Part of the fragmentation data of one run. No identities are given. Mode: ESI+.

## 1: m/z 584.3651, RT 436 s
584.3665 999
548.3564 101
131.0738 91
548.8596 70
549.3558 35
555.3638 23
117.0972 22
581.3477 20
555.8676 20
175.1381 18
233.1815 16
333.1560 16
253.2237 16
148.0079 15
565.3124 13
103.0794 12
582.8625 11
581.3969 11
230.1183 11
355.2202 11
431.2520 10

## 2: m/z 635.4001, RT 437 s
635.3989 999
599.3885 287
599.8914 175
131.0738 165
355.2177 93
600.3935 84
337.2062 37
103.0790 36
353.2042 29
600.8957 23
189.1155 19
132.0774 18
633.3716 17
356.2220 17
633.4360 15
429.2831 13
385.2213 13
335.1906 13
371.2058 12
338.2130 11
133.0886 11
230.1216 11
601.3946 10
632.3771 10
175.1387 9
403.2242 9

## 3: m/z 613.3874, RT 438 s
613.3861 999
577.3763 214
577.8796 153
131.0738 149
578.3799 65
319.2250 43
103.0788 28
578.8849 19
175.1353 14
611.3844 13
317.2100 13
132.0777 12
230.1219 12
201.1003 10
117.0934 10
548.3604 10
610.3676 10
319.1704 10
259.1424 10
385.2217 9
189.1158 9
193.1185 9
81.0345 8
403.2296 8
327.1823 7
99.0842 7
181.0816 7

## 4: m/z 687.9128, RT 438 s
687.9129 999
424.1629 731
684.3937 582
684.8924 531
482.2036 471
210.0471 465
126.0255 398
366.1176 390
131.0732 321
685.3909 280
117.0956 253
540.2472 233
308.0811 220
390.2654 197
175.1357 180
313.2044 169
233.1787 164
598.2883 151
605.4114 142
650.4116 136
680.9006 136
487.3299 127
598.3978 121
681.4117 119
685.8923 116
255.1663 107
389.2512 107
425.1686 106

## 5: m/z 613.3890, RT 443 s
613.3877 999
577.3765 59
131.0736 55
577.8790 44
584.3857 26
117.0940 25
175.1367 17
578.3853 16
611.3967 16
103.0792 14
584.8854 13
391.1966 11
333.1591 11
233.1786 9
565.3250 9
585.3932 8
385.2274 7
87.0476 7
189.1157 7
132.0785 7
319.2266 7
610.4692 7
371.2538 7
99.0852 7
507.2827 7
115.0773 7
279.2320 6
255.1606 6

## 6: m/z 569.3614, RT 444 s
569.3619 999
131.0745 49
117.0954 32
540.3572 31
533.8502 24
533.3497 24
165.0943 24
361.1878 18
175.1354 16
419.2288 15
242.2881 14
103.0420 14
477.2652 12
567.3395 10
540.8692 10
115.0805 9
535.3115 9
157.1267 9
534.3554 9
87.0492 8
487.3283 8
233.1795 7
135.1215 7
567.8556 7
99.0845 7
389.2528 7
147.0706 7
103.0804 7

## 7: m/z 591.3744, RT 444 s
591.3750 999
131.0743 114
555.3638 62
555.8665 44
589.3926 34
117.0940 30
175.1366 19
405.2122 19
556.3643 18
103.0427 15
562.3741 15
562.8722 14
463.2607 13
589.3318 12
579.3341 12
347.1717 12
103.0799 12
81.0355 11
521.2958 10
563.3711 9
313.1999 9
189.1185 9
99.0846 9

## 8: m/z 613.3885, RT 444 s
613.3891 999
131.0748 198
577.3751 71
117.0952 57
103.0800 48
321.2440 43
577.8798 42
175.1366 35
333.1580 24
610.4664 22
299.2618 22
313.2011 21
611.4179 21
610.3906 20
611.3748 18
319.2233 17
133.0884 17
584.8880 16
449.2315 14
233.1779 14
389.2542 14
115.0797 13
132.0765 13
565.3279 13
553.0302 12
103.0445 12
247.1585 11

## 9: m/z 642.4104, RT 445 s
346.2747 999
642.4091 824
321.2430 596
347.2783 177
322.2471 101
606.3988 65
343.2259 58
131.0745 55
606.9028 52

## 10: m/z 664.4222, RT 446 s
664.4229 999
346.2762 75
628.4120 42
131.0744 40
117.0953 36
628.9147 34
661.4595 29
175.1360 26
635.4180 16
635.9218 15
662.3970 13
233.1785 13
377.1829 13
662.4657 12
551.3104 11
157.1074 10
629.4222 10
493.2636 10
313.1997 10
609.3492 10
636.4208 9
435.2208 9
103.0797 8
319.1378 8
186.1268 7
345.2417 7
103.0440 7
343.2280 7

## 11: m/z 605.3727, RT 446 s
605.3733 999
337.2392 414
569.3624 236
283.2675 161
131.0749 145
569.8635 133
284.2702 124
265.2573 115
266.2596 93
279.2346 89
338.2423 80
570.3647 73
247.2463 72
603.3940 56
248.2509 48
165.0947 40
117.0951 36
163.1518 34
293.2127 34
135.1189 30
103.0790 30
109.1050 29
602.3640 28
95.0902 27
261.2230 27
125.1006 27
153.1313 27
253.2211 25

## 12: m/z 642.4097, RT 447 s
642.4093 999
346.2743 309
321.2431 176
347.2785 62
131.0743 40
322.2472 35
117.0951 33
606.4002 29
343.2244 23
613.4067 22
175.1375 19
606.9073 16
623.3627 16
233.1792 16
333.1521 12
313.2026 11
613.9134 11
614.4111 11
357.2351 10
391.1967 10
565.3226 10
449.2386 10

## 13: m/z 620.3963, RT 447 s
620.3962 999
321.2430 152
131.0739 41
584.3851 36
117.0955 33
322.2474 30
175.1357 25
584.8878 23
591.3917 21
347.1712 14
405.2141 14
463.2504 14
521.2988 12
103.0431 12
617.4329 11
591.8943 10
323.2561 10
585.3843 10
579.3386 10
389.2519 10
313.2023 9
233.1775 8
429.2867 7
289.1300 7
103.0784 7
617.3640 6
157.1075 6
331.2129 6

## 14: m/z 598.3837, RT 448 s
598.3831 999
595.4569 52
299.2607 38
131.0740 33
569.3802 26
596.4583 26
175.1365 25
562.3701 25
117.0954 23
283.2661 22
361.1848 21
419.2283 18
593.3535 15
569.8813 14
103.0428 13
535.3127 12
562.8729 12
477.2690 12
265.2559 11
247.2470 10
563.3755 10
141.1320 9
303.1430 9
311.2222 8
281.2499 8
313.2050 8
115.0778 7
233.1759 7

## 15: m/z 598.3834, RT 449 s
598.3823 999
131.0741 56
595.4556 51
117.0951 34
299.2619 33
562.3703 29
596.4608 24
175.1367 19
569.8826 18
569.3765 17
361.1888 17
419.2272 15
562.8738 15
103.0427 14
313.2005 12
311.2233 11
535.3056 10
303.1405 10
595.3736 9
307.2245 9
593.3493 9
283.2640 9
115.0779 9
563.3719 9
87.0478 8
147.0690 8
477.2744 8
389.2517 8

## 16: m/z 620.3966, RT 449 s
620.3964 999
321.2426 110
131.0740 92
117.0949 29
175.1377 28
584.3881 24
591.3943 23
322.2742 22
617.4030 20
584.8887 19
322.2454 19
103.0431 17
103.0793 16
313.2019 14
591.8943 14
255.1608 11
618.4022 11
521.2850 11
463.2596 10
165.0930 9
289.1312 9
99.0856 9
186.1275 8
579.3304 8
233.1764 8
585.3810 8

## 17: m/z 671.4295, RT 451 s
671.4300 999
117.0950 33
175.1366 27
131.0741 24
642.4282 17
635.4183 15
233.1787 15
507.2791 14
642.9327 13
389.2526 12
565.3224 12
157.1066 11
313.1995 11
449.2373 9
623.3630 9
635.9210 9
186.1281 9
391.1963 9
333.1547 9
103.0434 9
255.1596 8
115.0805 8
643.4312 7
99.0851 7
157.1259 6
275.1132 6
331.2094 6
87.0498 5

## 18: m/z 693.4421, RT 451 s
693.4429 999
117.0948 40
131.0741 38
175.1369 28
664.4404 18
657.4324 18
691.4575 18
690.4485 16
667.3866 16
233.1785 14
609.3451 14
657.9341 13
377.1853 13
313.2006 12
435.2219 12
551.3076 12
186.1290 12
157.1068 12
664.9410 12
319.1394 12
389.2537 11
99.0848 10
103.0426 10
447.2963 10
493.2637 9
331.2117 7
255.1585 7
87.0482 7

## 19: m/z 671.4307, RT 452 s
671.4301 999
348.2902 94
131.0747 36
117.0949 33
175.1368 23
642.4268 20
349.2933 18
642.9297 16
233.1788 15
389.2544 13
333.1553 13
391.1968 13
346.2764 13
623.3625 13
565.3250 11
103.0425 11
635.9195 11
635.4184 10
214.1494 10
507.2809 9
99.0847 9
449.2381 9
157.1081 9
196.1370 9
158.0782 8
313.2029 8
669.9255 7
669.4388 7

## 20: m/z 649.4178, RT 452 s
649.4163 999
131.0744 58
321.2444 51
326.3081 41
117.0945 39
335.2581 37
348.2896 36
175.1367 28
647.4455 27
620.4137 25
405.2153 18
103.0433 17
613.4032 16
233.1777 15
322.2482 15
620.9122 15
613.9080 14
646.4263 14
103.0790 13
579.3332 13
646.4718 12
647.4003 12
115.0820 11
637.3795 11
389.2514 10
327.3114 9
521.2972 9
157.1253 9

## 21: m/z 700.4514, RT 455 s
700.4510 999
117.0955 42
175.1363 26
131.0746 25
681.4050 16
671.9504 15
233.1791 14
565.3217 14
186.1278 14
671.4444 13
623.3651 13
389.2516 12
333.1559 12
694.9255 12
391.1967 12
157.1256 11
449.2375 11
313.2024 10
507.2782 10
99.0841 10
664.4429 9
103.0428 8
157.1079 8
682.4083 8
87.0492 8
447.2987 8
371.2424 8
698.9072 8

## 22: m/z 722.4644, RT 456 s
722.4645 999
117.0949 56
175.1375 44
131.0749 40
233.1781 30
389.2529 22
438.1808 21
496.2191 19
157.1086 19
313.2022 19
716.9385 18
720.9199 18
551.3041 17
720.9491 17
103.0430 15
319.1387 15
377.1824 15
115.0804 14
609.3473 14
157.1250 14
99.0855 14
186.1272 14
719.4907 13
693.9690 13
371.2468 12
717.4355 12
380.1392 12
447.2927 12

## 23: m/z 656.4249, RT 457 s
656.4240 999
117.0946 38
131.0748 29
175.1371 20
419.2239 18
627.4252 17
389.2531 17
593.3489 15
233.1790 15
627.9254 15
651.3965 14
620.4119 13
103.0430 13
596.0585 12
361.1841 11
477.2674 11
331.2117 10
99.0852 10
620.9097 10
654.9219 10
535.3098 9
186.1284 9
653.3995 8
87.0487 7
654.4114 7
652.3977 7
596.3890 7
189.1142 7

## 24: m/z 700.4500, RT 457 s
700.4515 999
117.0948 48
131.0736 38
175.1360 34
186.1281 21
694.9218 20
313.2025 18
233.1789 17
671.4517 17
681.4036 16
507.2790 15
698.9108 14
449.2366 14
623.3724 13
698.9493 13
157.1266 13
447.2975 12
697.4475 12
389.2536 11
333.1562 11
505.3346 11
103.0426 10
255.1621 10
664.4458 10
565.3246 10
157.1076 9
671.9540 9
99.0833 9

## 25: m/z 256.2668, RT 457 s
256.2669 999
102.0951 115
88.0793 105
116.1126 65

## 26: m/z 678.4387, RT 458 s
678.4383 999
117.0952 73
175.1367 53
131.0741 52
676.4193 49
675.4397 48
675.4805 32
233.1794 23
157.1054 23
637.3859 23
87.0484 22
649.4338 22
313.2025 21
186.1261 20
115.0788 19
447.2914 19
642.4251 17
389.2527 16
157.1265 15
521.2962 15
103.0431 15
676.8994 15
641.4308 14
347.1730 13
291.2171 13
103.0789 13
579.3353 13
331.2095 12

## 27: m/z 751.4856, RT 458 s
751.4852 999
117.0948 71
175.1373 57
749.9378 51
745.9553 49
438.1793 34
496.2200 32
746.4567 31
233.1789 29
186.1282 27
313.2025 26
157.1082 26
389.2533 25
157.1250 23
609.3495 23
667.3890 22
554.2614 22
131.0736 21
725.4318 21
603.4116 20
380.1380 20
331.2105 20
545.3713 19
447.2982 17
99.0847 16
632.4346 16
103.0434 16
746.9555 15

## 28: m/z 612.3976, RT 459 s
612.3979 999
583.3940 47
117.0962 28
175.1389 25
447.2585 23
505.3017 23
389.2195 23
583.8996 21
117.0576 19
331.2117 16
389.2556 16
313.2053 14
447.2952 14
131.0748 13
563.3413 13
331.1780 12
279.2357 11
609.4062 11
576.3759 10
115.0794 9
133.0895 9
233.1794 9
157.1068 9
564.3340 8
610.4098 8
371.2391 8
609.3581 8
157.1227 7

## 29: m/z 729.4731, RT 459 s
729.4722 999
117.0951 55
727.9258 54
175.1367 41
233.1779 28
723.9432 24
389.2515 23
103.0433 22
681.4053 21
131.0732 21
391.1965 18
186.1273 18
565.3260 17
623.3637 17
313.2017 16
157.1081 16
507.2798 16
449.2379 15
447.2946 15
724.4443 15
99.0848 14
700.4679 12
333.1553 11
331.2089 11
255.1586 10
157.1249 10
158.0785 10
115.0805 9

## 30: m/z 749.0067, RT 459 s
117.0951 999
175.1366 814
745.4915 664
745.9626 646
438.1797 495
746.4570 447
496.2192 387
186.1280 353
747.4824 323
233.1779 313
103.0432 292
157.1083 278
131.0741 274
389.2521 272
380.1376 268
424.1665 266
554.2611 257
157.1254 255
313.1990 250
603.4119 246
738.9490 243
224.0613 240
667.3904 239
331.2108 232
99.0846 230
447.2947 211
115.0797 208
632.4359 204

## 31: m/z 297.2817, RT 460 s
135.1208 999
121.1052 726
149.1364 629
107.0902 621
93.0734 546
95.0894 545
83.0895 450
247.2452 424
97.1052 390
109.1055 383
81.0746 375
163.1524 340
97.0686 316
69.0753 258
125.1009 212
265.2549 209
111.0848 199
79.0598 191
123.1207 161
191.1832 145
177.1682 133
139.1165 124
111.1203 114
153.1307 97
91.0586 95
85.1071 95
181.1611 94
67.0601 82

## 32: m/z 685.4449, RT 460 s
685.4453 999
117.0952 37
175.1357 33
131.0747 21
233.1781 19
477.2695 19
419.2292 19
389.2552 19
313.2000 18
447.2942 18
651.3929 18
535.3116 18
593.3507 17
656.4442 16
186.1276 15
361.1849 14
683.4482 13
157.1060 13
103.0428 13
115.0804 11
652.4016 10
505.3397 10
625.7546 10
683.4919 9
118.0979 9
625.4140 8
157.1276 8
331.2142 8

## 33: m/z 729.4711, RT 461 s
729.4713 999
727.9279 72
117.0952 68
175.1365 60
723.9418 37
131.0746 34
157.1071 32
233.1787 32
389.2512 26
157.1263 23
99.0835 23
565.3199 20
103.0437 19
724.4482 19
87.0485 18
186.1267 17
681.4075 17
313.1996 16
438.1806 16
115.0792 16
333.1546 16
623.3639 15
449.2414 15
700.4781 14
447.2972 13
505.3324 12
133.0884 12
331.2122 11

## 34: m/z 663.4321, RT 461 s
663.4324 999
661.4638 68
117.0950 47
131.0747 24
175.1369 23
375.2003 22
491.2838 19
660.4508 19
607.3665 17
389.2528 16
634.4360 16
433.2437 14
313.2010 14
233.1771 14
447.2935 14
103.0421 13
634.9413 13
549.3299 13
157.1064 12
317.1606 11
186.1292 10
161.0847 10
348.2888 9
371.2436 9
87.0479 9
331.2124 9
505.3333 8
291.2199 8

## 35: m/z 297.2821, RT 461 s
135.1214 999
121.1048 833
93.0736 804
107.0902 768
95.0898 754
83.0898 572
97.1051 512
149.1372 491
81.0742 483
109.1057 477
97.0691 455
69.0749 435
163.1525 348
79.0581 276
247.2451 275
111.0848 269
111.1210 235
125.1003 207
67.0588 180
191.1825 176
265.2560 169
177.1672 154
123.1200 136
153.1296 126
205.2005 124
139.1159 120
136.1247 112
167.1465 112

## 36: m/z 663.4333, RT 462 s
663.4326 999
661.4602 60
660.4269 57
117.0948 44
660.0901 34
131.0736 30
660.7634 27
605.7358 24
175.1362 23
157.1256 22
103.0437 21
433.2427 20
661.0978 20
605.4091 18
491.2854 17
606.0648 17
375.2011 16
634.4318 16
607.3680 16
233.1791 16
549.3237 15
157.1071 13
99.0846 13
389.2573 13
627.9149 13
447.2918 12
371.2359 12
601.3956 12

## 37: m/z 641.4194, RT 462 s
641.4196 999
612.4163 38
117.0960 36
175.1361 24
447.2622 24
612.9232 21
389.2532 19
505.3003 18
389.2179 17
563.3423 16
581.3824 16
621.3842 15
233.1771 13
117.0579 13
99.0834 12
313.2043 11
639.3829 11
157.1081 10
581.7146 10
331.1721 10
186.1275 9
331.2123 9
131.0740 8
613.4197 8
371.2423 8
255.1568 8
639.0399 7
81.0359 7

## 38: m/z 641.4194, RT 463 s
641.4188 999
612.4155 47
117.0942 46
612.9183 28
389.2166 26
175.1366 25
447.2614 23
389.2548 22
621.3803 22
313.2004 20
117.0585 19
505.3059 16
563.3428 16
613.4196 16
581.3884 16
331.2129 15
99.0846 14
586.3893 13
233.1774 13
639.3782 12
331.1738 12
157.1103 11
586.0543 10
175.1010 10
371.2370 9
131.0733 9
89.0633 9
605.4072 9

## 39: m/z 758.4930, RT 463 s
758.4929 999
756.9468 144
752.9631 133
753.4661 94
117.0951 63
175.1367 49
753.9685 44
186.1276 36
438.1781 33
496.2223 29
233.1777 26
447.2942 24
389.2535 24
739.4462 23
681.4056 21
380.1364 21
554.2630 21
99.0850 20
157.1068 20
313.2018 19
157.1264 19
746.4622 18
623.3640 18
333.1556 17
754.4670 16
746.9566 16
449.2346 16
115.0783 16

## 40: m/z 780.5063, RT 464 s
780.5060 999
774.9769 281
775.4775 174
778.9611 167
775.9772 95
117.0951 72
424.1621 69
175.1374 69
482.2062 59
366.1220 51
186.1274 40
233.1774 40
540.2461 39
157.1078 39
776.4797 38
389.2515 37
778.8721 29
598.2878 28
447.2950 27
768.4714 27
725.4279 25
313.2014 24
603.4086 24
768.9724 24
99.0838 23
632.4335 21
667.3884 21
131.0747 19

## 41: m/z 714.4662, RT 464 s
714.4663 999
117.0946 45
175.1356 27
306.2823 25
651.3973 20
389.2545 20
186.1275 20
593.3521 19
157.1083 18
477.2701 18
447.2937 18
535.3120 18
233.1757 17
419.2274 17
709.4338 16
505.3342 15
313.2007 15
157.1264 13
103.0436 12
99.0842 11
331.2106 11
131.0731 11
361.1871 10
652.3935 10
371.2419 9
711.4438 9
663.9503 9
685.4680 8

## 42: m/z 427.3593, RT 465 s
165.0945 999
205.1257 173
149.0997 156
191.1102 121
177.0929 105
166.0965 81
163.1154 79
203.1087 79
219.1378 60
189.1297 55
137.1001 52
176.0858 43
231.1427 39
151.0771 36
149.1397 35
163.0795 34
187.1116 32

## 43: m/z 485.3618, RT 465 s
485.3620 999
483.3822 196
482.3729 68
437.2660 11

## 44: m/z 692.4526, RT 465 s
692.4523 999
117.0940 35
175.1362 25
549.3259 22
389.2521 21
433.2424 21
689.4371 20
635.0900 20
115.0788 19
491.2854 18
665.4077 18
447.2962 17
630.4187 16
103.0425 16
607.3671 14
375.1989 14
157.1234 13
186.1263 13
634.7534 13
663.9597 13
233.1769 13
630.7435 12
690.4418 11
608.3713 11
663.4531 11
371.2465 10
505.3364 10
157.1104 10

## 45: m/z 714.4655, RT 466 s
714.4673 999
306.2821 63
117.0954 53
175.1371 35
593.3524 27
389.2562 25
186.1264 25
535.3110 25
670.4553 24
233.1775 24
709.4376 24
685.4655 23
670.9553 23
157.1286 21
419.2265 20
654.4357 19
651.3964 18
447.2946 18
157.1066 17
103.0429 16
99.0830 16
505.3326 15
712.4647 14
678.4486 14
361.1866 14
147.0683 13
307.2812 13
331.2082 13

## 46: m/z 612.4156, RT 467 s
612.4160 999
610.7245 52
389.2537 51
117.0951 49
447.2949 46
505.3369 45
175.1373 25
331.2114 24
313.2025 22
563.3803 21
233.1767 16
371.2422 15
390.2603 13
157.1053 12
186.1300 12
157.1274 12
133.0918 11
429.2828 10
387.2354 10
87.0488 9
291.2173 8
448.2962 8
506.3444 8
583.3293 8

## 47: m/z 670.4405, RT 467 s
670.4402 999
117.0942 37
175.1369 34
641.4404 34
641.9407 29
505.3012 25
563.3434 24
389.2532 22
447.2573 21
117.0589 19
389.2180 19
157.1077 18
447.2855 18
313.2020 18
233.1772 16
186.1277 16
610.4104 15
621.3844 15
668.3977 14
610.0766 14
331.2072 14
506.3098 12
331.1786 12
615.7413 11
115.0798 10
371.2435 10
668.7306 10
157.1257 9

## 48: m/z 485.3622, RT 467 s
485.3630 999
483.3828 115
482.3691 51
437.2711 15

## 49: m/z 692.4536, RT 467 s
692.4531 999
117.0951 78
634.7575 50
175.1365 46
389.2508 41
689.4456 40
635.0870 38
133.0894 35
630.4164 29
690.4510 28
313.2026 27
233.1770 27
635.4258 26
549.3318 26
665.4097 25
331.2133 25
157.1256 23
433.2462 22
689.7781 21
447.2928 21
607.3718 19
103.0421 18
99.0843 17
690.1223 17
115.0794 16
430.2869 16
375.1972 15
641.4330 14

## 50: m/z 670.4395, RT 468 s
670.4409 999
641.4395 51
117.0951 42
641.9423 30
610.0744 27
389.2517 26
175.1376 26
610.4113 26
447.2604 23
505.3291 21
447.2902 20
505.3047 19
621.3888 17
389.2157 17
371.2411 17
563.3436 16
331.2120 15
157.1075 14
186.1275 14
117.0584 13
313.2009 13
642.4410 12
610.7411 11
133.0886 11
115.0802 10
331.1763 10
313.1669 10
668.4049 9

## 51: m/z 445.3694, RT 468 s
165.0946 999
443.3368 488
205.1243 208
177.0938 174
149.0996 134
191.1090 121
203.1080 107
166.0959 90
427.3616 79
135.1214 75
163.1158 67
109.0690 65
231.1404 65
175.1130 63
121.1046 58
189.0931 52
95.0879 47
151.0765 44
177.1299 43
178.1002 43
137.0982 42
109.1074 41
219.1423 40
217.1238 39
201.1270 37
171.1200 36
233.1588 35
83.0910 35

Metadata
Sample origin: Mus musculus
Mass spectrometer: impact
Preparation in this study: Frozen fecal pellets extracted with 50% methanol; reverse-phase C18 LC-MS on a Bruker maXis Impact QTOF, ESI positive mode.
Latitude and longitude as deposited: 32.84 N, 117.26 W
Material: feces
Time: day 21 post-infection
Infection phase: post
Treatment: Trypanosoma cruzi infection (CL+Luc)
Method: LC-MS C18 positive ESI, maXis Impact
Health: Chagas disease (infected)
Extract: 50% methanol
Accession: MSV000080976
